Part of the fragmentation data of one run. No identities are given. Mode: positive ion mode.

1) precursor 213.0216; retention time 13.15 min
[82.9386, 56] / [107.0391, 78] / [121.9655, 70] / [128.9612, 61] / [129.0462, 117] / [133.0780, 56] / [135.9851, 101] / [144.0882, 85] / [147.0896, 68] / [147.9459, 59] / [148.9455, 58] / [148.9781, 214] / [149.9518, 70] / [162.9946, 999] / [163.9982, 96] / [164.9928, 133] / [171.9975, 63] / [213.0226, 214]

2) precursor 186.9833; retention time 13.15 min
[103.0583, 100] / [104.9549, 137] / [107.0606, 83] / [111.0479, 83] / [118.9686, 474] / [119.9779, 116] / [136.9792, 75] / [141.9819, 65] / [162.9915, 999] / [163.9681, 75] / [163.9874, 65] / [164.9930, 113] / [169.0718, 75] / [170.0083, 92] / [171.1062, 89] / [172.9929, 65]

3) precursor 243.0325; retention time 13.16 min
[95.0193, 110] / [120.0824, 82] / [121.9631, 135] / [142.0274, 97] / [145.0483, 173] / [148.9773, 999] / [150.9773, 358] / [158.9643, 88] / [160.0913, 104] / [160.9796, 308] / [162.9957, 154] / [165.0659, 91] / [168.0632, 101] / [193.0038, 613] / [194.0127, 91] / [199.0113, 163] / [224.8612, 110] / [243.0349, 314]

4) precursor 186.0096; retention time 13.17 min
[80.9415, 94] / [93.0409, 117] / [93.9555, 70] / [100.9755, 108] / [102.9584, 108] / [103.9499, 73] / [104.9579, 108] / [116.9740, 999] / [117.9805, 809] / [118.9693, 261] / [119.9760, 103] / [121.9695, 135] / [124.0873, 94] / [128.1445, 91] / [128.9648, 100] / [134.9850, 152] / [162.9925, 729]

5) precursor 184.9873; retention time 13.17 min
[93.9560, 50] / [98.9657, 52] / [113.9641, 43] / [116.9741, 999] / [117.9816, 326] / [118.9698, 84] / [120.9446, 41] / [126.0577, 52] / [126.9698, 55] / [127.9790, 50] / [135.9902, 140] / [138.9564, 43] / [138.9990, 56] / [162.9948, 297]

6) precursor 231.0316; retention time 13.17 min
[81.0745, 87] / [103.9577, 53] / [121.9678, 156] / [123.9690, 72] / [133.0944, 66] / [147.1113, 80] / [148.0884, 88] / [148.9789, 999] / [150.9789, 253] / [154.0692, 63] / [158.9758, 195] / [159.9744, 58] / [163.0988, 68] / [171.9934, 241] / [175.0876, 58] / [185.0271, 55] / [189.1117, 76] / [190.1027, 63]

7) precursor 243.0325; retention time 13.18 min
[82.9482, 74] / [91.9687, 70] / [111.0556, 108] / [113.0224, 88] / [116.0646, 81] / [127.0825, 74] / [133.0785, 90] / [148.9785, 999] / [150.9773, 101] / [158.9745, 210] / [160.9767, 196] / [162.9923, 99] / [165.9970, 72] / [192.0311, 162] / [193.0042, 255] / [199.0067, 180] / [238.1589, 72] / [243.0307, 302]

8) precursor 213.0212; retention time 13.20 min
[90.9064, 46] / [129.0490, 69] / [148.9801, 285] / [150.9755, 57] / [158.9738, 46] / [162.9941, 999] / [164.9922, 92] / [172.9936, 71] / [213.0221, 220]

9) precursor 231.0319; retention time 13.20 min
[121.9689, 171] / [148.0897, 100] / [148.9792, 999] / [149.0733, 61] / [149.9836, 125] / [150.9794, 105] / [171.9947, 84]

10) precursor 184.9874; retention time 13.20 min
[94.0440, 45] / [102.9411, 40] / [102.9547, 45] / [116.9730, 999] / [117.9835, 325] / [118.9438, 49] / [118.9706, 60] / [118.9880, 63] / [119.9760, 40] / [121.9700, 116] / [133.9582, 92] / [134.9825, 52] / [136.9825, 48] / [148.9586, 60] / [155.9446, 41] / [162.9934, 348] / [172.9903, 82]

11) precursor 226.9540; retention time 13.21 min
[76.9584, 155] / [82.0485, 172] / [82.9470, 151] / [90.9813, 165] / [112.9523, 129] / [116.9742, 999] / [117.9851, 194] / [118.9674, 133] / [119.9806, 205] / [124.0903, 180] / [126.9702, 126] / [132.9673, 162] / [135.9892, 140] / [148.9668, 223] / [162.9921, 399] / [164.9951, 151] / [177.0099, 758] / [211.1186, 262]

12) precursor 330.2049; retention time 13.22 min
[83.0632, 742] / [107.0617, 437] / [108.0482, 76] / [108.9642, 73] / [124.0887, 999] / [125.0682, 97] / [131.0625, 98] / [147.0785, 71] / [148.0877, 481] / [149.0683, 92] / [165.1141, 539] / [166.1004, 206] / [207.1252, 750] / [216.1889, 79] / [230.1391, 70] / [230.1980, 71] / [231.1289, 204] / [301.1930, 103]

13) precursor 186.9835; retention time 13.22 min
[74.9548, 106] / [96.9573, 116] / [98.9574, 113] / [107.0469, 78] / [118.9698, 733] / [119.9784, 626] / [121.9674, 235] / [128.9632, 100] / [134.9655, 113] / [150.9551, 232] / [162.9376, 88] / [162.9959, 999] / [163.9506, 106] / [163.9854, 78] / [164.9932, 460] / [169.0742, 100] / [171.0747, 110] / [172.9918, 53]

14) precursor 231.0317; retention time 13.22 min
[121.9677, 110] / [131.9600, 51] / [140.0644, 46] / [148.0883, 191] / [148.9563, 66] / [148.9792, 999] / [149.0735, 73] / [149.0880, 81] / [149.9833, 64] / [150.9797, 83] / [158.9779, 154] / [162.9932, 100] / [171.9946, 151] / [172.0901, 57] / [173.9948, 46] / [189.1165, 64] / [215.0921, 46]

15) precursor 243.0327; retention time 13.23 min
[81.0481, 65] / [81.0707, 67] / [95.0128, 82] / [120.0772, 80] / [133.9706, 73] / [136.0886, 67] / [144.9676, 73] / [148.9795, 999] / [149.9867, 80] / [150.9760, 200] / [158.9770, 95] / [162.9960, 398] / [186.2292, 108] / [192.0270, 105] / [193.0029, 276] / [193.0244, 161] / [199.0073, 118] / [243.0331, 192]

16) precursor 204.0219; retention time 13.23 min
[76.9377, 133] / [83.0594, 119] / [84.0465, 155] / [108.0848, 129] / [109.0765, 111] / [117.9776, 83] / [120.0837, 119] / [121.0383, 111] / [121.9692, 999] / [123.9666, 72] / [130.0764, 104] / [158.9744, 90] / [162.1245, 68] / [180.0103, 126] / [181.0072, 172] / [183.0143, 97] / [191.0008, 79]

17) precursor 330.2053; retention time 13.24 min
[80.0528, 45] / [83.0622, 618] / [84.0469, 69] / [107.0627, 209] / [124.0891, 999] / [125.0729, 47] / [125.0920, 132] / [138.9916, 58] / [148.0890, 604] / [149.0707, 94] / [165.1163, 634] / [166.0976, 75] / [166.1191, 90] / [189.1110, 43] / [190.1064, 41] / [207.1260, 310] / [208.1329, 41] / [230.1418, 236]

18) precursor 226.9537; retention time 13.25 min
[74.9542, 147] / [84.0471, 309] / [116.9737, 999] / [117.9809, 402] / [118.9711, 295] / [121.9723, 119] / [126.0813, 97] / [128.9652, 90] / [148.9781, 198] / [156.1004, 119] / [161.0455, 104] / [172.9992, 144] / [177.0093, 104] / [185.0569, 97] / [185.1220, 183] / [187.1225, 108] / [189.1161, 122] / [211.1215, 180]

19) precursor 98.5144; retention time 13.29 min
[75.0000, 126] / [76.0006, 41] / [84.0050, 687] / [87.0067, 789] / [89.9508, 46] / [90.9494, 440] / [93.0114, 454] / [96.0118, 999]

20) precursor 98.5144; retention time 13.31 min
[75.0010, 43] / [84.0048, 200] / [86.0094, 51] / [87.0065, 999] / [90.9501, 656] / [93.0104, 153] / [95.0152, 73] / [96.0112, 765]

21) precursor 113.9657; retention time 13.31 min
[90.9497, 999] / [100.9451, 129] / [108.9602, 441]

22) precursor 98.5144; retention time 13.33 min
[84.0062, 80] / [87.0059, 639] / [88.9549, 56] / [90.9497, 728] / [93.0098, 54] / [96.0115, 999]

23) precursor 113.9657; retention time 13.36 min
[90.9497, 999] / [100.9452, 131] / [108.9602, 435]

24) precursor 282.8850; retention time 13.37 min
[84.9597, 137] / [90.9092, 94] / [97.0096, 111] / [121.9706, 140] / [152.0031, 140] / [156.8764, 103] / [166.9021, 114] / [179.8866, 97] / [180.8927, 257] / [190.8733, 263] / [196.8814, 148] / [198.9006, 251] / [213.9079, 168] / [215.8997, 171] / [224.8988, 397] / [226.8951, 999] / [227.8965, 103] / [282.8848, 200]

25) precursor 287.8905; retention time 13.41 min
[90.9490, 127] / [136.9557, 117] / [164.8961, 85] / [179.8820, 105] / [180.8910, 284] / [189.8784, 77] / [190.8743, 172] / [196.8854, 87] / [198.8996, 430] / [208.8851, 336] / [214.8969, 128] / [215.9032, 346] / [224.8993, 116] / [225.8989, 89] / [226.8953, 999] / [254.8905, 114] / [264.8746, 102] / [282.8850, 118]

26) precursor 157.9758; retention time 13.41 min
[74.9404, 128] / [88.9554, 211] / [90.9498, 999] / [95.0588, 101] / [107.9534, 165] / [108.9603, 253] / [113.9648, 157] / [114.9753, 113] / [116.9495, 125] / [118.9708, 96] / [120.9664, 98] / [125.9576, 98] / [128.9534, 304] / [131.9756, 331] / [133.9699, 253] / [135.9432, 150] / [148.9835, 93] / [153.9602, 162]

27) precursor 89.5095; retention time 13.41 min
[84.0056, 134] / [85.0051, 50] / [86.0093, 57] / [87.0062, 999]

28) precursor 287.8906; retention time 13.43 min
[90.9493, 133] / [178.8936, 66] / [179.8820, 93] / [180.8886, 263] / [190.8724, 151] / [197.8898, 155] / [198.8989, 342] / [208.8858, 264] / [214.8977, 143] / [215.9015, 182] / [216.9095, 76] / [224.8984, 94] / [226.8954, 999] / [227.8977, 79] / [246.8617, 93] / [254.8887, 100] / [264.8757, 140] / [282.8856, 177]

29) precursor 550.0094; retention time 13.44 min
[74.9348, 254] / [90.9492, 388] / [95.0134, 177] / [106.9685, 122] / [108.9609, 252] / [115.9605, 260] / [116.9642, 130] / [131.9763, 176] / [133.9726, 999] / [151.9810, 373] / [212.9253, 112] / [226.8941, 241] / [245.9427, 284] / [246.8060, 157] / [246.9248, 118] / [247.9344, 580] / [265.9428, 181] / [526.9947, 191]

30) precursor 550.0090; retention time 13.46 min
[74.9353, 230] / [90.9497, 604] / [108.9602, 162] / [113.9664, 212] / [115.9618, 754] / [116.9618, 144] / [131.9756, 275] / [133.9726, 999] / [151.9825, 580] / [185.9483, 160] / [226.8956, 184] / [246.9224, 133] / [247.9342, 535] / [250.9127, 367] / [302.8224, 182] / [319.9332, 140] / [334.8076, 284] / [526.9920, 277]

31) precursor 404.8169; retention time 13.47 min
[136.9520, 142] / [180.8910, 443] / [215.9061, 177] / [224.8962, 298] / [226.8977, 999] / [236.8808, 194] / [241.8858, 144] / [246.8098, 300] / [285.8200, 281] / [286.7987, 166] / [287.8347, 389] / [291.8058, 227] / [308.8105, 144] / [316.8437, 175] / [318.7950, 427] / [332.8294, 162] / [334.8091, 166] / [336.8035, 320]

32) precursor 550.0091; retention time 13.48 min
[74.9364, 181] / [90.9497, 612] / [95.0124, 115] / [100.9444, 126] / [108.9607, 153] / [115.9623, 383] / [128.9650, 125] / [133.9735, 999] / [151.9818, 295] / [226.8957, 135] / [245.9388, 164] / [247.9341, 466] / [250.9137, 179] / [268.9271, 118] / [299.9296, 179] / [319.9383, 112] / [321.9311, 225] / [526.9859, 132]

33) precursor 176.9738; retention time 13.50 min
[89.9418, 507] / [90.9490, 999] / [91.0568, 440] / [91.9504, 209] / [93.9042, 145] / [97.0266, 171] / [107.0620, 183] / [107.9528, 313] / [113.9698, 253] / [114.9752, 257] / [119.0504, 194] / [128.9539, 216] / [130.9714, 365] / [131.9747, 268] / [148.0901, 858] / [149.0918, 224] / [149.1251, 212] / [153.9553, 466]

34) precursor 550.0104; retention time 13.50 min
[74.9356, 163] / [90.9499, 464] / [92.9483, 107] / [108.9606, 370] / [113.9654, 121] / [115.9618, 439] / [133.9721, 999] / [151.9839, 432] / [177.9817, 114] / [212.9171, 124] / [245.9356, 153] / [247.9336, 282] / [250.9149, 189] / [265.9541, 117] / [299.9316, 112] / [319.9304, 156] / [527.0027, 112] / [545.9554, 114]

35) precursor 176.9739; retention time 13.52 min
[90.9499, 999] / [91.0559, 309] / [92.9025, 143] / [107.9537, 401] / [108.9580, 262] / [111.9143, 110] / [114.9742, 110] / [117.9369, 187] / [119.0527, 380] / [120.9672, 137] / [125.9603, 232] / [126.9707, 419] / [135.9463, 324] / [146.9619, 223] / [147.0877, 110] / [148.0873, 172] / [157.9699, 116] / [170.0775, 107]

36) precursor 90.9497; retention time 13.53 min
[76.9331, 152] / [85.0043, 140] / [88.0040, 152] / [90.9503, 999]

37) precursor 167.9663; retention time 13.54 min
[84.9635, 432] / [85.9474, 112] / [90.9484, 432] / [97.9768, 117] / [102.9716, 192] / [112.9596, 103] / [113.9652, 286] / [114.9724, 180] / [116.9695, 329] / [120.9844, 103] / [122.9704, 117] / [125.9618, 129] / [128.9488, 149] / [131.9769, 999] / [132.9759, 146] / [145.9951, 106] / [148.9787, 644] / [149.9870, 112]

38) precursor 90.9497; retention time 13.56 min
[75.9870, 231] / [85.0038, 302] / [87.0078, 262] / [88.0077, 222] / [89.0103, 218] / [89.0315, 129] / [90.9508, 999]

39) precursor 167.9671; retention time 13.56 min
[82.9630, 135] / [84.9632, 774] / [90.9502, 331] / [102.9735, 299] / [104.9574, 129] / [108.9606, 241] / [113.9667, 418] / [115.0070, 283] / [115.9702, 157] / [122.9713, 363] / [126.9696, 193] / [128.9536, 215] / [129.9766, 212] / [131.0109, 132] / [131.9763, 999] / [144.9738, 167] / [148.9568, 164] / [148.9794, 755]

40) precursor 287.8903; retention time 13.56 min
[83.0627, 107] / [90.9489, 271] / [164.8980, 129] / [180.8912, 357] / [189.8780, 98] / [190.8724, 298] / [196.8819, 129] / [197.8914, 208] / [198.9008, 743] / [208.8862, 491] / [209.8883, 115] / [213.9013, 135] / [214.8956, 384] / [215.9010, 170] / [216.9068, 121] / [226.8952, 999] / [246.8623, 118] / [282.8795, 161]

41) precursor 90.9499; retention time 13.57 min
[75.9518, 148] / [85.0032, 260] / [88.0063, 152] / [90.9497, 999]

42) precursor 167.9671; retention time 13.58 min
[84.9627, 999] / [85.9476, 188] / [90.9508, 596] / [97.9697, 230] / [98.9620, 227] / [100.9449, 196] / [106.0561, 165] / [108.9617, 184] / [112.9591, 211] / [113.9670, 327] / [117.9626, 146] / [120.9792, 327] / [121.9696, 242] / [126.9720, 250] / [131.9755, 841] / [146.9882, 365] / [148.9779, 788] / [159.9745, 204]

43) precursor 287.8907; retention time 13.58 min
[84.9632, 91] / [90.9480, 125] / [100.9444, 165] / [118.9423, 136] / [136.9556, 163] / [180.8884, 202] / [190.8753, 296] / [195.8960, 103] / [196.8840, 94] / [196.9057, 94] / [197.8928, 165] / [198.8996, 399] / [208.8860, 330] / [213.8842, 98] / [214.8919, 177] / [215.9032, 382] / [226.8954, 999] / [282.8834, 160]

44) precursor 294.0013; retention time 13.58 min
[84.0819, 87] / [115.9619, 89] / [116.9544, 79] / [198.8581, 77] / [198.8959, 86] / [206.9843, 411] / [207.9834, 636] / [208.9854, 999] / [222.9781, 183] / [223.9792, 115] / [224.0632, 77] / [224.9847, 74] / [226.8965, 118] / [250.9760, 84] / [251.9749, 269] / [252.9764, 428] / [253.8819, 272] / [254.1500, 91]

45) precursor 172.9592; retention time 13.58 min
[89.9424, 314] / [90.9062, 999] / [90.9491, 139] / [99.0072, 128] / [100.9409, 102] / [107.9522, 392] / [108.9152, 524] / [114.9805, 95] / [122.0216, 245] / [125.9633, 355] / [126.9310, 152] / [126.9766, 97] / [133.9773, 169] / [144.9411, 208] / [144.9824, 100] / [148.9755, 130] / [149.9429, 460] / [156.9868, 113]

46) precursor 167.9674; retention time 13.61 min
[84.9623, 999] / [85.9710, 56] / [90.9482, 190] / [102.9718, 181] / [108.9592, 207] / [113.9667, 73] / [120.9769, 129] / [121.9604, 46] / [126.9727, 86] / [129.9771, 95] / [130.9737, 60] / [131.9764, 402] / [140.9511, 76] / [144.9635, 52] / [146.9646, 51] / [148.9806, 79] / [159.9700, 69] / [164.9698, 56]

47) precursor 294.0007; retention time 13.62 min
[97.9730, 45] / [124.9760, 48] / [133.9760, 64] / [136.9519, 45] / [180.8901, 62] / [205.9778, 48] / [206.9834, 287] / [207.9856, 331] / [208.9839, 999] / [216.8757, 48] / [223.9767, 70] / [224.9815, 150] / [226.8905, 54] / [229.8545, 63] / [245.9482, 45] / [250.9720, 160] / [251.9691, 127] / [252.9728, 50]

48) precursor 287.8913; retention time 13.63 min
[84.9628, 121] / [124.0877, 329] / [136.9535, 165] / [178.8779, 119] / [180.8914, 375] / [190.8775, 142] / [198.8993, 316] / [199.9318, 173] / [208.8846, 264] / [213.8999, 129] / [214.8929, 250] / [215.9055, 358] / [225.8570, 104] / [226.8956, 999] / [231.9005, 108] / [255.9239, 129] / [265.9046, 189] / [282.8836, 246]

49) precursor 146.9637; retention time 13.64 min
[74.9508, 72] / [88.9531, 120] / [90.9495, 366] / [97.9699, 88] / [99.0063, 137] / [103.0440, 74] / [106.0326, 90] / [108.9593, 74] / [114.9768, 105] / [117.9676, 103] / [118.0296, 69] / [122.9689, 86] / [123.9658, 999] / [124.0182, 221] / [128.9535, 166] / [131.9730, 156] / [135.9475, 88] / [142.0277, 137]

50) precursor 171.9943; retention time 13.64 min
[84.9601, 181] / [88.9566, 205] / [89.9419, 359] / [90.9057, 610] / [90.9492, 454] / [97.0103, 172] / [106.9629, 183] / [107.9527, 386] / [108.9620, 170] / [113.9655, 156] / [125.9630, 493] / [126.9250, 208] / [131.9320, 170] / [131.9750, 268] / [133.9721, 172] / [139.0898, 129] / [148.9789, 999] / [149.9773, 235]

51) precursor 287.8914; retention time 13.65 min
[84.9625, 286] / [138.9938, 183] / [179.9069, 133] / [180.8900, 217] / [181.9204, 131] / [196.8835, 127] / [198.8993, 198] / [199.9257, 150] / [202.8674, 100] / [208.8850, 282] / [214.8953, 145] / [215.9027, 408] / [217.9062, 91] / [226.8970, 999] / [232.8757, 93] / [237.9123, 165] / [244.9103, 100] / [282.8877, 131]

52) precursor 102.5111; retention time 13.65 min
[79.0220, 436] / [85.9607, 225] / [86.0236, 376] / [86.9546, 143] / [88.0253, 909] / [91.9500, 338] / [96.9289, 293] / [96.9810, 83] / [97.0311, 999] / [98.0008, 225]

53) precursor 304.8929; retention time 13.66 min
[84.9636, 145] / [90.9506, 156] / [163.8837, 132] / [180.8906, 456] / [195.8799, 145] / [197.8923, 317] / [198.9001, 937] / [208.8853, 204] / [213.8879, 748] / [214.8926, 126] / [215.9036, 999] / [216.9104, 143] / [226.8972, 565] / [231.9004, 446] / [241.8851, 124] / [251.8880, 124] / [253.8808, 427] / [276.8939, 132]

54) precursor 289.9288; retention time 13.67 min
[84.9618, 767] / [90.9495, 208] / [118.9456, 171] / [143.8867, 358] / [145.8996, 160] / [161.8980, 235] / [179.9072, 202] / [180.8903, 554] / [198.9005, 999] / [199.9305, 397] / [206.9800, 457] / [208.8859, 328] / [214.9063, 175] / [215.9010, 463] / [222.9773, 184] / [226.8942, 557] / [226.9365, 190] / [255.9216, 379]

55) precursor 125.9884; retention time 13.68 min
[84.9623, 999] / [90.9490, 47] / [102.9502, 100] / [102.9702, 254] / [108.9600, 73] / [115.9420, 45] / [120.9571, 55] / [120.9839, 145] / [121.9557, 47]

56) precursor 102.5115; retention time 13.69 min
[74.9759, 113] / [76.9383, 90] / [79.0184, 156] / [87.1190, 63] / [88.0264, 999] / [90.9497, 90] / [97.0305, 488] / [99.0064, 113]

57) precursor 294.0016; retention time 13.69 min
[108.9637, 119] / [120.9856, 117] / [133.9745, 240] / [182.9258, 145] / [198.8583, 88] / [206.9802, 354] / [207.9836, 419] / [208.9855, 999] / [222.9768, 180] / [223.9787, 159] / [224.9810, 143] / [231.9501, 89] / [236.8841, 102] / [250.9725, 201] / [251.9744, 271] / [252.9754, 369] / [253.8838, 122] / [271.8518, 91]

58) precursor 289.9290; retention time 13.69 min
[84.9615, 724] / [90.9501, 373] / [102.9727, 275] / [127.8889, 333] / [148.0860, 213] / [180.8884, 355] / [189.8869, 262] / [199.9344, 546] / [206.9829, 422] / [208.8858, 484] / [214.9014, 191] / [215.9014, 661] / [217.9357, 209] / [226.8965, 999] / [228.9319, 222] / [237.9105, 275] / [254.8921, 209] / [255.9206, 338]

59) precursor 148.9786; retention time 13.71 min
[81.0501, 260] / [90.9042, 525] / [90.9502, 699] / [90.9669, 271] / [99.0049, 306] / [100.9437, 589] / [107.9516, 785] / [108.9614, 595] / [116.9669, 243] / [117.9687, 347] / [121.9685, 294] / [122.9590, 219] / [125.0071, 214] / [126.9737, 595] / [130.9758, 347] / [131.9760, 999] / [146.0299, 231] / [148.9776, 999]

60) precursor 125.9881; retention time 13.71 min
[75.9484, 65] / [84.0551, 49] / [84.9401, 120] / [84.9618, 999] / [88.9697, 41] / [90.9502, 175] / [102.9509, 92] / [102.9710, 440] / [108.9603, 69] / [110.9583, 69] / [114.9721, 53] / [116.9731, 145] / [120.9820, 263] / [124.1173, 82]

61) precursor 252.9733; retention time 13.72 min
[84.9605, 170] / [90.9478, 146] / [119.0113, 134] / [132.9587, 134] / [132.9756, 130] / [137.9589, 150] / [142.9690, 190] / [145.8755, 245] / [148.9789, 138] / [169.9321, 213] / [184.9364, 197] / [198.9023, 233] / [204.0654, 166] / [206.9780, 229] / [207.9823, 999] / [208.9858, 470] / [212.9579, 174] / [231.8935, 142]

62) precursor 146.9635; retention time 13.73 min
[82.9397, 135] / [84.0850, 98] / [90.9496, 286] / [91.9583, 123] / [97.0078, 270] / [99.0047, 169] / [101.0010, 209] / [104.8913, 123] / [108.9611, 480] / [113.9651, 240] / [114.9741, 274] / [118.9710, 117] / [122.0263, 108] / [123.9655, 999] / [124.0181, 181] / [128.9529, 160] / [131.9761, 307] / [137.9841, 141]

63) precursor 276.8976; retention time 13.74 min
[84.9614, 285] / [108.9561, 187] / [129.8852, 200] / [131.9774, 247] / [159.8584, 183] / [169.9333, 485] / [180.8881, 757] / [198.8997, 999] / [201.9224, 289] / [203.9394, 506] / [213.8931, 204] / [214.8954, 170] / [215.9080, 242] / [216.9460, 225] / [219.9264, 230] / [223.8754, 238] / [231.8951, 247] / [253.8831, 315]

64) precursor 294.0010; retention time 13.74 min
[116.9987, 53] / [132.9774, 56] / [138.9968, 66] / [190.8736, 59] / [194.9612, 65] / [196.9112, 57] / [198.9077, 75] / [206.9833, 365] / [207.9831, 512] / [208.9858, 999] / [223.9725, 55] / [226.8921, 73] / [226.9961, 55] / [229.8597, 59] / [250.9720, 290] / [251.9748, 113] / [252.9749, 181] / [253.8947, 65]

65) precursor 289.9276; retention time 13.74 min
[84.9626, 999] / [90.9502, 297] / [102.9754, 255] / [111.8748, 182] / [127.8868, 223] / [143.8834, 386] / [149.9886, 172] / [179.9075, 191] / [180.8877, 252] / [190.8718, 175] / [198.8976, 373] / [199.9309, 316] / [206.9827, 562] / [208.8828, 278] / [215.9032, 265] / [226.8949, 556] / [250.9739, 271] / [256.9244, 156]

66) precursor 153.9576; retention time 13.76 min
[79.0555, 171] / [84.9279, 136] / [84.9610, 336] / [85.9475, 190] / [90.9501, 999] / [92.9540, 180] / [100.9471, 244] / [106.9661, 161] / [107.0036, 200] / [107.9509, 341] / [108.9589, 551] / [111.9702, 136] / [113.9602, 346] / [118.9409, 200] / [120.9631, 156] / [136.9504, 171] / [148.9772, 541] / [149.9658, 190]

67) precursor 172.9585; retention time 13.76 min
[79.0009, 200] / [84.9611, 309] / [90.9063, 999] / [90.9496, 200] / [99.0050, 197] / [107.9526, 582] / [108.9150, 493] / [113.9665, 242] / [115.9643, 220] / [122.0223, 503] / [125.9607, 989] / [126.9253, 270] / [130.9712, 197] / [131.9306, 452] / [133.9711, 331] / [148.9790, 983] / [149.9411, 474] / [150.0139, 235]

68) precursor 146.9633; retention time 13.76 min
[84.9620, 100] / [89.9454, 77] / [90.9469, 88] / [91.0101, 71] / [97.9673, 63] / [98.9553, 80] / [104.9646, 51] / [108.9602, 135] / [109.9371, 56] / [115.9443, 56] / [116.9542, 73] / [122.9747, 90] / [123.9662, 999] / [124.0143, 94] / [125.0088, 63] / [128.9500, 61] / [131.9758, 65] / [146.9614, 121]

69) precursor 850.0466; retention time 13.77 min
[182.9691, 52] / [232.9221, 71] / [233.9878, 89] / [236.9604, 65] / [245.9394, 236] / [246.9167, 70] / [254.8743, 56] / [299.9287, 95] / [307.9958, 65] / [320.9270, 79] / [359.9485, 52] / [431.9476, 116] / [477.7919, 53] / [675.9775, 100] / [721.5545, 52] / [807.9998, 999] / [808.9907, 92] / [850.0389, 131]

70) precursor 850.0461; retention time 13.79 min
[95.0113, 83] / [212.9188, 156] / [245.9392, 292] / [246.9242, 183] / [250.9426, 117] / [252.8914, 96] / [317.9421, 94] / [395.0966, 86] / [429.9528, 77] / [432.9421, 77] / [449.9550, 83] / [471.9545, 90] / [543.9649, 103] / [675.9759, 87] / [676.9754, 124] / [807.9991, 999] / [809.0067, 170] / [850.0459, 125]

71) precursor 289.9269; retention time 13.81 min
[84.9614, 999] / [90.9501, 272] / [102.9747, 224] / [127.8896, 282] / [161.8971, 313] / [180.8886, 186] / [181.9269, 289] / [198.9044, 510] / [199.9312, 203] / [200.9299, 207] / [204.9814, 193] / [206.9839, 238] / [207.9856, 210] / [214.8949, 262] / [215.8996, 355] / [226.8926, 389] / [237.9086, 231] / [255.9187, 396]

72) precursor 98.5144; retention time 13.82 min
[78.0030, 41] / [87.0064, 799] / [90.9499, 585] / [93.0109, 42] / [94.0106, 89] / [95.0147, 69] / [96.0121, 999] / [97.0104, 69]

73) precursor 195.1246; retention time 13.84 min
[95.0907, 97] / [105.0497, 94] / [105.0728, 128] / [105.9554, 112] / [107.0492, 188] / [107.9483, 125] / [109.9624, 194] / [117.9303, 91] / [119.9636, 118] / [121.9694, 100] / [128.9525, 146] / [129.9388, 100] / [135.0455, 999] / [148.9803, 103] / [153.9279, 121] / [169.9436, 128] / [180.8884, 91] / [186.9406, 173]

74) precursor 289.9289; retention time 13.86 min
[84.9613, 999] / [90.9469, 168] / [102.9748, 213] / [108.9597, 281] / [143.8847, 171] / [145.8963, 150] / [180.8885, 171] / [197.9124, 174] / [198.9033, 134] / [199.9321, 168] / [206.9310, 137] / [206.9805, 247] / [207.9076, 129] / [208.8878, 250] / [222.9795, 171] / [226.8982, 410] / [243.2677, 142] / [255.9180, 245]

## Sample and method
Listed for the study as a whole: Mus musculus, Trypanosoma cruzi
MS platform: maXis
Project: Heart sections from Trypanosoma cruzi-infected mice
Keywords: Trypanosoma cruzi, Chagas disease, heart sections, cell culture, parasite, acute
